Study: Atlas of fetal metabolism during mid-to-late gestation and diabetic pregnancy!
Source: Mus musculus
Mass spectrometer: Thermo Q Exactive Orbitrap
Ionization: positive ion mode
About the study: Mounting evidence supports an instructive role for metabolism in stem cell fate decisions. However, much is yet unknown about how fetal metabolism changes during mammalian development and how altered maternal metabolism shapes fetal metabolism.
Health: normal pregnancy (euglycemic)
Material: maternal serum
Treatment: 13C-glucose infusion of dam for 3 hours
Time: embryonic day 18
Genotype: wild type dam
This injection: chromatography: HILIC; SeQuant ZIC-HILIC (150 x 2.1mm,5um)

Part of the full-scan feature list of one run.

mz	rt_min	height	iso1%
158.9216	11.69	1.7e4	-
297.9600	11.69	1.1e4	-
180.9033	11.69	1.1e4	-
400.8859	11.69	1.0e4	-
391.9589	11.69	1.0e4	-
396.9147	11.69	9.9e3	-
242.9063	11.69	9.3e3	-
313.9821	11.69	9.1e3	-
380.8928	11.69	8.7e3	-
402.8741	11.69	8.4e3	-
302.9159	11.69	8.1e3	-
318.9376	11.69	7.0e3	-
236.8985	11.69	5.5e3	-
216.0658	11.69	5.5e3	-
184.9195	11.69	5.3e3	-
320.9264	11.69	5.1e3	-
346.9807	11.69	5.0e3	-
246.9210	11.69	4.9e3	-
200.2003	11.69	4.7e3	-
218.1380	11.69	4.6e3	-
186.1232	11.69	4.3e3	-
181.1217	11.69	4.0e3	-
189.1129	11.69	4.0e3	-
296.0501	11.69	3.8e3	-
298.9013	11.69	3.5e3	-
536.1630	11.69	3.5e3	-
322.9088	11.75	1.0e4	-
212.0324	11.75	7.9e3	-
166.9744	11.75	6.8e3	-
244.9319	11.75	6.3e3	-
238.0913	11.75	5.5e3	-
250.9934	11.75	5.0e3	-
185.1531	11.75	4.7e3	-
480.1112	11.75	4.5e3	-
215.0758	11.75	4.2e3	-
226.0968	11.75	3.9e3	-
251.9772	11.75	3.7e3	-
325.1592	11.81	4.7e4	-
487.2114	11.81	1.8e4	-
347.1409	11.81	1.2e4	-
342.1686	11.81	5.2e3	-
231.0684	11.87	4.1e4	-
311.0343	11.87	2.0e4	-
216.1701	11.87	1.1e4	-
131.0890	11.93	1.4e5	-
84.0807	11.93	1.2e5	-
284.1958	11.93	7.6e4	15
289.0522	11.93	6.3e4	-
260.1706	11.93	5.0e4	-
428.2736	11.93	2.4e4	-
402.1630	11.93	2.3e4	-
345.0474	11.93	2.2e4	-
169.1179	11.93	2.0e4	-
431.0104	11.93	1.4e4	-
257.1519	11.98	2.7e5	8
129.1019	11.98	1.9e5	-
413.1626	11.98	3.7e4	-
375.1363	11.98	2.0e4	-
337.1807	12.04	3.0e5	14
147.0878	12.04	2.8e5	-
246.1802	12.04	1.9e5	12
204.1336	12.04	4.9e4	-
74.0234	12.04	4.2e4	-
130.0900	12.04	4.0e4	-
380.1807	12.04	2.6e4	-
353.1545	12.04	2.0e4	-
335.1854	12.04	1.9e4	-
583.2378	12.04	1.9e4	-
561.2561	12.04	1.8e4	-
118.0684	12.04	1.5e4	-
235.1683	12.04	1.4e4	-
129.1020	12.10	3.7e5	14
185.0680	12.10	3.1e5	7
359.1626	12.10	1.2e5	16
609.3849	12.10	1.0e5	-
207.0499	12.10	7.3e4	-
475.1673	12.10	6.8e4	24
483.2859	12.10	6.3e4	-
112.0756	12.10	5.6e4	-
413.1754	12.10	5.6e4	-
631.3667	12.10	4.8e4	-
463.2798	12.10	4.6e4	-
212.0128	12.10	4.1e4	-
101.1074	12.10	3.1e4	-
212.1035	12.10	2.8e4	-
493.1778	12.10	2.5e4	-
158.1535	12.10	2.3e4	-
331.1727	12.10	2.1e4	-
497.1495	12.10	1.7e4	-
279.2016	12.10	1.5e4	-
147.1044	12.15	2.5e5	-
147.1374	12.15	2.1e5	-
147.1240	12.15	2.0e5	-
147.0983	12.15	1.7e5	-
147.1219	12.15	1.5e5	-
267.0705	12.15	8.8e4	-
130.1009	12.15	6.3e4	-
340.1884	12.15	5.2e4	-
435.1573	12.15	5.0e4	-
131.0830	12.15	3.6e4	-
